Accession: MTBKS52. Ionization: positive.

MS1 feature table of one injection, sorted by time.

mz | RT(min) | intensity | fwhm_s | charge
565.541 | 15.64 | 4.2e1 | 21 | -
337.267 | 15.64 | 4.0e1 | 6 | -
512.512 | 15.64 | 3.8e1 | 4 | -
584.600 | 15.64 | 3.0e1 | 4 | -
673.629 | 15.64 | 2.3e1 | 5 | -
698.638 | 15.64 | 2.3e1 | 6 | -
596.606 | 15.65 | 5.4e1 | 14 | 1
574.532 | 15.65 | 5.1e1 | 16 | -
546.493 | 15.65 | 3.3e1 | 11 | -
932.622 | 15.65 | 2.7e1 | 11 | -
700.656 | 15.65 | 2.4e1 | 8 | -
622.615 | 15.66 | 7.1e1 | 10 | -
608.604 | 15.66 | 6.7e1 | 13 | -
338.341 | 15.66 | 6.1e1 | 12 | -
938.580 | 15.67 | 7.0e1 | 12 | -
568.573 | 15.67 | 6.9e1 | 26 | -
406.325 | 15.67 | 5.7e1 | 8 | -
602.563 | 15.67 | 4.6e1 | 4 | -
564.546 | 15.68 | 7.2e1 | 9 | -
634.620 | 15.68 | 6.1e1 | 18 | -
618.591 | 15.68 | 5.4e1 | 16 | -
182.962 | 15.68 | 4.0e1 | 7 | -
566.439 | 15.68 | 3.9e1 | 3 | -
549.411 | 15.68 | 3.0e1 | 4 | -
564.538 | 15.69 | 7.6e1 | 8 | -
534.494 | 15.69 | 4.5e1 | 21 | -
581.584 | 15.69 | 4.3e1 | 5 | -
579.558 | 15.69 | 4.2e1 | 3 | -
619.591 | 15.69 | 3.7e1 | 11 | -
568.445 | 15.69 | 2.4e1 | 5 | -
536.511 | 15.69 | 6.4e1 | 17 | -
510.494 | 15.69 | 4.4e1 | 4 | -
541.538 | 15.69 | 2.9e1 | 14 | -
284.909 | 15.69 | 2.6e1 | 9 | -
939.581 | 15.69 | 2.5e1 | 10 | -
465.279 | 15.69 | 2.5e1 | 4 | -
580.571 | 15.70 | 8.1e1 | 14 | -
471.245 | 15.70 | 8.1e1 | 27 | -
648.639 | 15.70 | 5.0e1 | 31 | 1
676.658 | 15.70 | 4.5e1 | 10 | -
625.632 | 15.70 | 3.1e1 | 14 | -
573.509 | 15.70 | 2.9e1 | 4 | -
714.679 | 15.70 | 2.4e1 | 5 | -
138.977 | 15.70 | 2.4e1 | 10 | -
582.589 | 15.71 | 5.6e1 | 29 | -
586.530 | 15.71 | 3.5e1 | 13 | -
621.600 | 15.71 | 3.3e1 | 5 | -
484.483 | 15.71 | 2.4e1 | 15 | -
638.648 | 15.72 | 4.8e1 | 7 | -
605.582 | 15.72 | 3.8e1 | 3 | -
676.669 | 15.72 | 3.7e1 | 15 | -
496.476 | 15.72 | 3.7e1 | 8 | -
688.658 | 15.72 | 3.6e1 | 19 | -
546.490 | 15.72 | 3.3e1 | 4 | -
675.652 | 15.72 | 2.2e1 | 7 | -
566.555 | 15.73 | 7.8e1 | 11 | -
560.513 | 15.73 | 4.3e1 | 24 | -
551.535 | 15.73 | 3.7e1 | 10 | -
635.633 | 15.73 | 3.6e1 | 8 | -
647.616 | 15.73 | 3.2e1 | 6 | -
704.693 | 15.73 | 3.1e1 | 6 | -
549.507 | 15.73 | 2.8e1 | 3 | -
783.565 | 15.73 | 2.3e1 | 10 | -
535.497 | 15.73 | 2.2e1 | 8 | -
622.625 | 15.74 | 7.5e1 | 4 | -
636.641 | 15.74 | 6.0e1 | 7 | -
620.603 | 15.74 | 6.0e1 | 21 | -
591.556 | 15.74 | 4.2e1 | 5 | -
658.609 | 15.74 | 3.5e1 | 9 | -
570.587 | 15.74 | 2.7e1 | 8 | -
575.522 | 15.74 | 2.7e1 | 9 | -
598.615 | 15.74 | 2.6e1 | 6 | -
365.265 | 15.75 | 7.1e1 | 5 | -
554.559 | 15.75 | 6.4e1 | 9 | -
569.578 | 15.75 | 2.7e1 | 5 | -
518.464 | 15.75 | 2.0e1 | 9 | -
594.593 | 15.75 | 6.3e1 | 5 | -
607.595 | 15.75 | 4.0e1 | 5 | -
603.555 | 15.75 | 3.7e1 | 9 | -
581.564 | 15.75 | 3.6e1 | 6 | -
600.415 | 15.75 | 3.6e1 | 5 | -
672.626 | 15.75 | 3.4e1 | 3 | -
539.532 | 15.75 | 3.2e1 | 5 | -
101.009 | 15.75 | 2.1e1 | 11 | -
511.500 | 15.75 | 2.1e1 | 10 | -
528.550 | 15.75 | 2.0e1 | 6 | -
548.512 | 15.76 | 6.3e1 | 40 | -
658.623 | 15.76 | 4.2e1 | 6 | -
534.502 | 15.76 | 4.1e1 | 5 | -
337.272 | 15.76 | 3.6e1 | 10 | -
494.464 | 15.76 | 2.8e1 | 11 | -
223.988 | 15.76 | 2.8e1 | 8 | -
527.532 | 15.76 | 2.3e1 | 19 | -
618.595 | 15.77 | 5.6e1 | 5 | -
243.885 | 15.77 | 4.8e1 | 10 | -
599.400 | 15.77 | 4.7e1 | 2 | -
623.626 | 15.77 | 3.8e1 | 6 | -
656.590 | 15.77 | 3.0e1 | 4 | -
975.555 | 15.78 | 8.7e1 | 4 | 1
562.527 | 15.78 | 6.7e1 | 45 | 1
588.539 | 15.78 | 5.1e1 | 8 | -
706.720 | 15.78 | 3.0e1 | 5 | -
607.415 | 15.78 | 2.9e1 | 4 | -
927.232 | 15.78 | 2.2e1 | 5 | -
354.192 | 15.79 | 8.0e1 | 4 | -
606.590 | 15.79 | 7.8e1 | 13 | -
550.533 | 15.79 | 6.4e1 | 5 | 1
976.554 | 15.79 | 6.3e1 | 5 | -
577.549 | 15.79 | 5.1e1 | 13 | -
610.626 | 15.79 | 5.0e1 | 4 | -
731.428 | 15.79 | 4.6e1 | 4 | -
406.323 | 15.79 | 4.4e1 | 4 | -
605.573 | 15.79 | 3.5e1 | 7 | -
573.499 | 15.79 | 2.2e1 | 3 | -
673.636 | 15.79 | 2.1e1 | 8 | -
662.652 | 15.80 | 5.4e1 | 25 | 1
529.377 | 15.80 | 4.5e1 | 4 | -
670.614 | 15.80 | 2.9e1 | 6 | -
659.624 | 15.80 | 2.7e1 | 7 | -
558.494 | 15.80 | 2.7e1 | 5 | -
552.544 | 15.80 | 7.9e1 | 45 | -
144.980 | 15.80 | 5.0e1 | 7 | -
617.574 | 15.80 | 4.1e1 | 13 | -
556.569 | 15.80 | 3.3e1 | 5 | -
690.680 | 15.80 | 3.3e1 | 7 | -
535.486 | 15.80 | 3.2e1 | 5 | -
532.483 | 15.80 | 2.7e1 | 3 | -
561.517 | 15.80 | 2.7e1 | 12 | -
524.397 | 15.80 | 2.0e1 | 5 | -
496.482 | 15.81 | 3.5e1 | 13 | 1
656.607 | 15.81 | 3.4e1 | 7 | -
583.591 | 15.81 | 3.2e1 | 8 | -
442.308 | 15.81 | 2.5e1 | 5 | -
732.717 | 15.81 | 2.5e1 | 7 | -
273.169 | 15.81 | 2.3e1 | 7 | -
630.588 | 15.82 | 5.2e1 | 14 | -
526.525 | 15.82 | 4.7e1 | 38 | -
510.487 | 15.82 | 4.4e1 | 5 | -
666.676 | 15.82 | 3.6e1 | 4 | -
520.487 | 15.82 | 3.0e1 | 3 | -
590.558 | 15.83 | 7.9e1 | 44 | -
564.545 | 15.83 | 7.7e1 | 15 | -
652.667 | 15.83 | 4.3e1 | 9 | -
674.648 | 15.83 | 3.7e1 | 11 | -
645.604 | 15.83 | 3.4e1 | 29 | -
182.960 | 15.83 | 3.4e1 | 9 | -
103.958 | 15.83 | 2.1e1 | 8 | -
592.574 | 15.84 | 8.6e1 | 38 | -
605.582 | 15.84 | 5.2e1 | 4 | -
712.650 | 15.84 | 2.8e1 | 3 | -
484.478 | 15.84 | 2.1e1 | 3 | -
622.617 | 15.85 | 7.0e1 | 9 | -
596.600 | 15.85 | 6.2e1 | 14 | -
510.500 | 15.85 | 5.1e1 | 9 | -
522.492 | 15.85 | 4.7e1 | 10 | 1
639.633 | 15.85 | 2.7e1 | 6 | -
523.500 | 15.85 | 2.7e1 | 6 | -
558.501 | 15.85 | 2.2e1 | 6 | -
515.353 | 15.85 | 2.2e1 | 4 | -
698.650 | 15.85 | 2.0e1 | 4 | -
632.607 | 15.86 | 5.9e1 | 38 | -
672.633 | 15.86 | 4.4e1 | 18 | -
512.513 | 15.86 | 3.7e1 | 28 | -
566.557 | 15.86 | 9.4e1 | 28 | -
649.646 | 15.86 | 3.0e1 | 7 | -
615.390 | 15.86 | 2.7e1 | 4 | -
718.691 | 15.86 | 2.2e1 | 6 | -
606.589 | 15.87 | 8.4e1 | 13 | -
485.341 | 15.87 | 5.9e1 | 12 | -
599.408 | 15.87 | 5.2e1 | 5 | -
664.669 | 15.87 | 4.8e1 | 8 | -
600.405 | 15.87 | 4.7e1 | 3 | -
587.526 | 15.87 | 2.2e1 | 4 | -
739.468 | 15.87 | 2.2e1 | 5 | -
648.635 | 15.88 | 6.6e1 | 22 | -
674.643 | 15.88 | 4.4e1 | 4 | -
633.605 | 15.88 | 3.8e1 | 11 | -
686.652 | 15.88 | 3.7e1 | 13 | -
603.562 | 15.88 | 3.6e1 | 9 | -
586.525 | 15.88 | 3.5e1 | 7 | -
633.416 | 15.88 | 3.5e1 | 7 | -
542.560 | 15.88 | 2.9e1 | 8 | -
561.511 | 15.88 | 2.7e1 | 5 | -
538.531 | 15.89 | 7.9e1 | 6 | -
550.524 | 15.89 | 7.4e1 | 10 | -
553.545 | 15.89 | 4.6e1 | 6 | -
581.570 | 15.89 | 4.3e1 | 4 | -
601.421 | 15.89 | 4.1e1 | 4 | -
563.528 | 15.89 | 3.8e1 | 15 | -
617.568 | 15.89 | 3.7e1 | 9 | -
382.204 | 15.89 | 3.4e1 | 3 | -
827.487 | 15.89 | 3.3e1 | 3 | -
633.403 | 15.89 | 2.7e1 | 4 | -
575.525 | 15.89 | 2.3e1 | 6 | -
621.419 | 15.89 | 2.3e1 | 5 | -
707.713 | 15.89 | 2.2e1 | 7 | -
578.564 | 15.90 | 9.0e1 | 5 | -
538.526 | 15.90 | 7.9e1 | 6 | -
607.589 | 15.90 | 4.5e1 | 4 | -
651.636 | 15.90 | 3.7e1 | 4 | -
339.175 | 15.90 | 3.2e1 | 4 | -
618.424 | 15.90 | 2.6e1 | 4 | -
703.682 | 15.90 | 2.4e1 | 4 | -
525.520 | 15.90 | 2.4e1 | 8 | -
737.477 | 15.91 | 1.0e2 | 8 | 1
568.568 | 15.91 | 6.9e1 | 9 | -
636.637 | 15.91 | 6.3e1 | 13 | -
536.509 | 15.91 | 5.9e1 | 6 | 1
623.621 | 15.91 | 3.7e1 | 3 | -
553.551 | 15.91 | 3.6e1 | 8 | -
615.570 | 15.91 | 2.6e1 | 11 | -
716.689 | 15.91 | 2.5e1 | 3 | -
548.517 | 15.91 | 4.8e1 | 13 | -
635.616 | 15.91 | 3.9e1 | 4 | -
665.661 | 15.91 | 3.2e1 | 5 | -
601.542 | 15.91 | 2.7e1 | 6 | -
493.221 | 15.91 | 2.2e1 | 10 | -
514.527 | 15.91 | 2.2e1 | 8 | -
573.390 | 15.91 | 2.2e1 | 6 | -
574.522 | 15.92 | 5.4e1 | 4 | -
720.713 | 15.92 | 2.6e1 | 5 | -
808.541 | 15.92 | 2.2e1 | 7 | -
441.305 | 15.93 | 8.3e1 | 5 | -
397.289 | 15.93 | 4.9e1 | 5 | -
619.579 | 15.93 | 4.1e1 | 6 | -
532.477 | 15.93 | 2.6e1 | 12 | -
484.474 | 15.93 | 2.6e1 | 9 | -
670.632 | 15.93 | 2.4e1 | 5 | -
441.310 | 15.94 | 8.4e1 | 11 | -
622.623 | 15.94 | 7.3e1 | 8 | -
568.575 | 15.94 | 6.6e1 | 4 | -
611.473 | 15.94 | 6.3e1 | 5 | -
184.984 | 15.94 | 6.2e1 | 22 | -
582.594 | 15.94 | 5.6e1 | 5 | 1
579.559 | 15.94 | 4.5e1 | 5 | -
787.457 | 15.94 | 3.2e1 | 4 | -
598.611 | 15.94 | 2.8e1 | 5 | -
706.717 | 15.94 | 2.6e1 | 7 | -
229.135 | 15.94 | 2.3e1 | 13 | -
602.557 | 15.95 | 5.6e1 | 24 | -
540.539 | 15.95 | 5.2e1 | 10 | -
413.262 | 15.95 | 4.2e1 | 14 | -
631.589 | 15.95 | 4.0e1 | 11 | -
656.605 | 15.95 | 2.9e1 | 4 | -
700.653 | 15.95 | 2.8e1 | 5 | -
655.597 | 15.95 | 2.1e1 | 4 | -
518.456 | 15.95 | 2.0e1 | 5 | -
576.543 | 15.96 | 6.7e1 | 13 | -
610.623 | 15.96 | 5.8e1 | 3 | -
510.494 | 15.96 | 4.5e1 | 10 | -
570.593 | 15.96 | 2.9e1 | 3 | -
782.559 | 15.96 | 2.9e1 | 3 | 1
547.492 | 15.96 | 2.2e1 | 10 | -
731.451 | 15.96 | 2.0e1 | 5 | -
644.597 | 15.97 | 4.5e1 | 6 | -
674.652 | 15.97 | 4.4e1 | 14 | -
182.960 | 15.97 | 2.6e1 | 14 | -
653.664 | 15.97 | 2.4e1 | 3 | -
716.702 | 15.97 | 2.3e1 | 4 | -
265.958 | 15.97 | 2.3e1 | 6 | -
588.541 | 15.97 | 4.8e1 | 10 | -
575.519 | 15.97 | 3.8e1 | 7 | -
522.496 | 15.97 | 3.8e1 | 5 | -
589.543 | 15.97 | 3.6e1 | 20 | -
688.670 | 15.97 | 3.4e1 | 7 | 1
612.456 | 15.97 | 3.1e1 | 5 | -
774.509 | 15.97 | 2.7e1 | 4 | -
317.209 | 15.98 | 3.1e1 | 4 | -
494.459 | 15.98 | 2.7e1 | 5 | -
650.408 | 15.98 | 2.4e1 | 3 | -
668.591 | 15.98 | 2.3e1 | 5 | -
618.424 | 15.99 | 7.7e1 | 3 | -
605.574 | 15.99 | 4.5e1 | 10 | -
621.609 | 15.99 | 4.3e1 | 17 | -
678.674 | 15.99 | 4.3e1 | 7 | -
539.529 | 15.99 | 3.6e1 | 11 | -
623.612 | 15.99 | 3.5e1 | 3 | -
523.499 | 15.99 | 3.1e1 | 4 | -
451.280 | 15.99 | 2.9e1 | 3 | -
577.549 | 15.99 | 2.7e1 | 5 | -
621.430 | 15.99 | 2.6e1 | 5 | -
273.162 | 15.99 | 2.6e1 | 8 | -
226.948 | 15.99 | 2.5e1 | 7 | -
661.639 | 15.99 | 2.3e1 | 3 | -
215.127 | 15.99 | 2.3e1 | 6 | -
665.382 | 16.00 | 9.3e1 | 3 | -
554.552 | 16.00 | 7.1e1 | 4 | -
615.402 | 16.00 | 6.7e1 | 5 | -
630.581 | 16.00 | 5.1e1 | 3 | -
581.576 | 16.00 | 5.0e1 | 58 | -
574.520 | 16.00 | 4.9e1 | 2 | -
661.421 | 16.00 | 4.2e1 | 3 | -
635.621 | 16.00 | 4.1e1 | 2 | -
609.613 | 16.00 | 2.9e1 | 3 | -
435.284 | 16.00 | 2.5e1 | 5 | -
482.465 | 16.00 | 2.2e1 | 9 | -
642.598 | 16.01 | 4.5e1 | 7 | -
228.196 | 16.01 | 4.5e1 | 5 | -
284.182 | 16.01 | 3.8e1 | 4 | -
520.476 | 16.01 | 3.0e1 | 13 | 1
645.594 | 16.01 | 2.9e1 | 5 | -
687.654 | 16.01 | 2.7e1 | 12 | -
506.461 | 16.01 | 2.4e1 | 9 | -
509.484 | 16.01 | 2.3e1 | 5 | -
559.374 | 16.01 | 2.1e1 | 9 | -
332.290 | 16.02 | 9.7e1 | 4 | -
641.584 | 16.02 | 5.0e1 | 5 | -
397.288 | 16.02 | 4.5e1 | 5 | -
651.653 | 16.02 | 2.7e1 | 4 | -
714.683 | 16.02 | 2.4e1 | 12 | -
673.638 | 16.02 | 2.2e1 | 6 | -
313.145 | 16.02 | 2.0e1 | 4 | -
310.728 | 16.02 | 8.1e1 | 3 | -
596.605 | 16.02 | 5.3e1 | 8 | -
569.384 | 16.02 | 4.1e1 | 5 | -
603.565 | 16.02 | 3.4e1 | 6 | -
528.543 | 16.02 | 2.4e1 | 6 | -
730.708 | 16.02 | 2.3e1 | 4 | -
702.671 | 16.02 | 2.2e1 | 3 | -
901.534 | 16.03 | 9.9e1 | 4 | 1
638.655 | 16.03 | 6.3e1 | 16 | -
648.626 | 16.03 | 6.1e1 | 3 | -
200.163 | 16.03 | 4.8e1 | 3 | -
607.585 | 16.03 | 4.3e1 | 7 | -
611.618 | 16.03 | 3.1e1 | 10 | -
559.496 | 16.03 | 2.1e1 | 10 | -
624.633 | 16.04 | 6.0e1 | 56 | -
313.315 | 16.04 | 4.5e1 | 2 | -
630.595 | 16.04 | 4.4e1 | 3 | -
670.605 | 16.04 | 2.9e1 | 4 | -
791.522 | 16.04 | 2.4e1 | 5 | -
594.588 | 16.05 | 9.1e1 | 22 | -
658.618 | 16.05 | 4.2e1 | 11 | -
704.680 | 16.05 | 3.3e1 | 6 | -
587.524 | 16.05 | 2.6e1 | 8 | -
143.960 | 16.06 | 4.6e1 | 6 | -
560.513 | 16.06 | 3.9e1 | 11 | -
229.140 | 16.06 | 3.0e1 | 8 | -
669.603 | 16.06 | 3.0e1 | 5 | -
535.497 | 16.06 | 2.7e1 | 4 | -
186.979 | 16.06 | 2.6e1 | 11 | -
805.526 | 16.06 | 2.1e1 | 5 | -
671.615 | 16.06 | 2.1e1 | 7 | -
927.236 | 16.06 | 2.1e1 | 6 | -
618.592 | 16.07 | 7.0e1 | 12 | -
554.559 | 16.07 | 7.0e1 | 18 | -
550.526 | 16.07 | 6.8e1 | 9 | -
524.508 | 16.07 | 4.7e1 | 5 | -
635.614 | 16.07 | 3.5e1 | 4 | -
663.647 | 16.07 | 3.3e1 | 13 | -
689.664 | 16.07 | 2.4e1 | 5 | -
616.574 | 16.08 | 6.0e1 | 33 | 1
544.477 | 16.08 | 2.4e1 | 6 | -
265.962 | 16.08 | 2.1e1 | 6 | -
646.620 | 16.08 | 6.4e1 | 74 | -
660.636 | 16.08 | 6.3e1 | 42 | -
678.680 | 16.08 | 5.1e1 | 9 | -
637.639 | 16.08 | 4.4e1 | 9 | -
692.688 | 16.08 | 4.3e1 | 7 | -
512.505 | 16.08 | 3.9e1 | 5 | -
532.492 | 16.08 | 2.3e1 | 4 | -
595.586 | 16.09 | 4.9e1 | 12 | -
644.612 | 16.09 | 4.8e1 | 12 | -
540.539 | 16.09 | 4.1e1 | 5 | -
732.720 | 16.09 | 3.0e1 | 6 | -
498.498 | 16.09 | 2.8e1 | 4 | -
484.480 | 16.09 | 2.2e1 | 4 | -
610.612 | 16.10 | 6.2e1 | 9 | -
652.656 | 16.10 | 3.8e1 | 4 | -
553.541 | 16.10 | 3.7e1 | 13 | -
577.542 | 16.10 | 3.7e1 | 10 | -
686.647 | 16.10 | 3.7e1 | 8 | -
653.674 | 16.10 | 2.6e1 | 6 | -
103.955 | 16.10 | 2.3e1 | 20 | -
510.499 | 16.11 | 4.2e1 | 15 | -
690.672 | 16.11 | 3.9e1 | 3 | -
651.657 | 16.11 | 3.6e1 | 4 | -
633.414 | 16.11 | 3.5e1 | 5 | -
633.598 | 16.11 | 3.5e1 | 8 | -
656.613 | 16.11 | 3.4e1 | 7 | -
603.557 | 16.11 | 3.4e1 | 5 | -
665.669 | 16.11 | 3.4e1 | 9 | -
584.605 | 16.11 | 2.8e1 | 5 | -
599.413 | 16.12 | 6.7e1 | 5 | -
642.581 | 16.12 | 4.8e1 | 5 | -
146.980 | 16.12 | 3.5e1 | 33 | -
659.621 | 16.12 | 3.4e1 | 13 | -
215.126 | 16.12 | 2.8e1 | 3 | -
645.590 | 16.12 | 2.8e1 | 5 | -
572.519 | 16.12 | 2.5e1 | 3 | -
703.681 | 16.12 | 2.5e1 | 12 | -
243.882 | 16.12 | 2.2e1 | 6 | -
494.457 | 16.12 | 2.2e1 | 5 | -
564.542 | 16.13 | 7.8e1 | 16 | 1
608.606 | 16.13 | 7.7e1 | 19 | -
568.574 | 16.13 | 7.5e1 | 42 | -
538.525 | 16.13 | 7.0e1 | 12 | -
638.645 | 16.13 | 5.1e1 | 5 | -
609.600 | 16.13 | 4.2e1 | 9 | -
628.572 | 16.13 | 4.2e1 | 25 | -
